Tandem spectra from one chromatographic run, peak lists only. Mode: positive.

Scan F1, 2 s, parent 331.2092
ion 79.9523: 150
ion 80.9475: 648
ion 202.0777: 45
ion 231.9613: 168
ion 331.2104: 999

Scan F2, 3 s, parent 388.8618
ion 80.9475: 999
ion 197.0315: 479
ion 202.0777: 149

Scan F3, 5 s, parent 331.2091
ion 80.9476: 540
ion 86.0080: 141
ion 155.0514: 163
ion 202.0777: 55
ion 227.7446: 130
ion 271.1000: 137
ion 331.2103: 999

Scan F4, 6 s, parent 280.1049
ion 153.8315: 536
ion 202.0777: 182
ion 202.0966: 23
ion 252.0757: 999

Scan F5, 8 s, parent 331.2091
ion 71.9314: 144
ion 75.9970: 164
ion 80.9474: 650
ion 112.1464: 139
ion 129.0843: 172
ion 202.0777: 55
ion 331.2101: 999

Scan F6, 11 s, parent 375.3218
ion 69.0521: 481
ion 80.9473: 999
ion 122.0869: 551
ion 202.0777: 191
ion 208.0276: 462
ion 220.0060: 513
ion 282.9832: 485
ion 356.8261: 527

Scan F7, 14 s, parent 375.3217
ion 62.0864: 945
ion 112.0993: 879
ion 202.0777: 342
ion 249.0662: 999

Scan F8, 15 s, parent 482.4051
ion 202.0777: 176
ion 283.1767: 999
ion 314.0963: 531
ion 383.2740: 518

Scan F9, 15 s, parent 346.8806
ion 90.0342: 704
ion 106.9223: 717
ion 202.0777: 282
ion 257.0879: 809
ion 278.8972: 999
ion 313.7194: 822

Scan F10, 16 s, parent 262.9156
ion 66.0360: 138
ion 80.9475: 999
ion 158.1542: 231
ion 202.0777: 51
ion 202.1807: 522

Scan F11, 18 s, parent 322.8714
ion 60.5989: 341
ion 61.6318: 293
ion 80.9475: 530
ion 97.7794: 338
ion 144.7250: 386
ion 173.4389: 999
ion 202.0777: 123
ion 205.1352: 323

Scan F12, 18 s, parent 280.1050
ion 80.9478: 714
ion 157.1405: 600
ion 202.0777: 175
ion 202.0980: 22
ion 252.0746: 999
ion 270.0766: 535

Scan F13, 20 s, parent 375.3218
ion 75.4539: 548
ion 90.9767: 575
ion 121.6066: 570
ion 138.9338: 588
ion 173.4446: 999
ion 202.0777: 208

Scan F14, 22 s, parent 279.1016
ion 80.9474: 408
ion 149.0233: 88
ion 164.9190: 156
ion 202.0777: 32
ion 210.9057: 91
ion 218.2028: 86
ion 223.0753: 389
ion 251.0706: 999

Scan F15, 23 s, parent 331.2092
ion 80.0150: 148
ion 80.9476: 760
ion 202.0777: 53
ion 331.2104: 999

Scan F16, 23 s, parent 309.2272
ion 80.9476: 999
ion 147.1052: 635
ion 202.0564: 11
ion 202.0777: 218
ion 278.8069: 667

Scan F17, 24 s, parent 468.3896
ion 97.9599: 669
ion 108.9021: 627
ion 139.8232: 705
ion 163.9123: 787
ion 202.0777: 274
ion 218.1249: 717
ion 283.1765: 999

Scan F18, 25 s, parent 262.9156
ion 80.9474: 999
ion 158.1537: 509
ion 202.0777: 61
ion 202.1804: 416

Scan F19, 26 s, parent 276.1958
ion 80.9476: 881
ion 147.1104: 999
ion 158.1535: 662
ion 202.0777: 222
ion 216.1963: 704
ion 252.9326: 618
ion 276.1975: 726

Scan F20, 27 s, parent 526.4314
ion 202.0777: 190
ion 236.1799: 514
ion 327.2020: 999
ion 526.4280: 765

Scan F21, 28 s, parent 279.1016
ion 80.9475: 999
ion 100.1104: 196
ion 149.0227: 233
ion 164.9203: 290
ion 167.0852: 844
ion 195.0804: 963
ion 202.0777: 70
ion 223.0757: 799
ion 266.8076: 203

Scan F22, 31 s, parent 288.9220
ion 90.9764: 331
ion 155.8032: 108
ion 171.1381: 999
ion 202.0777: 38
ion 220.9340: 415

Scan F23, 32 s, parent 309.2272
ion 80.9478: 999
ion 99.0802: 432
ion 161.8253: 427
ion 202.0307: 11
ion 202.0777: 140

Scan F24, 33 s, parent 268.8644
ion 56.8473: 343
ion 57.7216: 370
ion 71.2150: 396
ion 73.2552: 395
ion 73.3238: 359
ion 80.9476: 807
ion 90.0093: 367
ion 173.4406: 999
ion 202.0777: 122

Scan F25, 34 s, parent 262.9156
ion 80.9475: 999
ion 150.8978: 165
ion 158.1541: 222
ion 202.0777: 55
ion 202.1801: 483
ion 203.1812: 167
ion 234.9441: 183

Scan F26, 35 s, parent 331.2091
ion 80.9475: 732
ion 147.0988: 177
ion 202.0777: 49
ion 331.2101: 999

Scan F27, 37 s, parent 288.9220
ion 90.9763: 231
ion 171.1380: 999
ion 202.0777: 45
ion 204.1681: 180
ion 220.9346: 555

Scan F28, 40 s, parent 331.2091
ion 60.0293: 157
ion 76.9641: 157
ion 79.9114: 151
ion 80.9475: 676
ion 188.9971: 191
ion 202.0777: 54
ion 325.6912: 165
ion 331.2099: 999

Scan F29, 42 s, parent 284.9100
ion 79.7710: 425
ion 80.9477: 876
ion 95.0073: 381
ion 132.4830: 479
ion 152.2613: 453
ion 173.4456: 999
ion 202.0777: 167

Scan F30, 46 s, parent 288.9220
ion 72.8967: 105
ion 73.0026: 117
ion 90.9762: 429
ion 111.0055: 139
ion 171.1380: 999
ion 202.0777: 43
ion 220.9347: 727

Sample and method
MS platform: Orbitrap ID-X
Preparation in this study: Reverse phase Acquity HSS T3 column (2.1x150 mm, 1.8 um), ACN/water and IPA/ACN with ammonium formate and formic acid, 23 min gradient; Orbitrap ID-X, positive mode, MSn with ion trap MS3.
Study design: Lipidomics of the yeast Komagataella phaffii by reverse-phase LC-MS/MS and MSn on an Orbitrap ID-X. The data set serves lipid annotation using MS3 fragmentation; no experimental groups are compared.
Sample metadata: run type: pooled QC; method: reverse phase, positive mode, MS/MS without DDA, Orbitrap ID-X
Data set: Komagataella phaffii lipids RP IDX
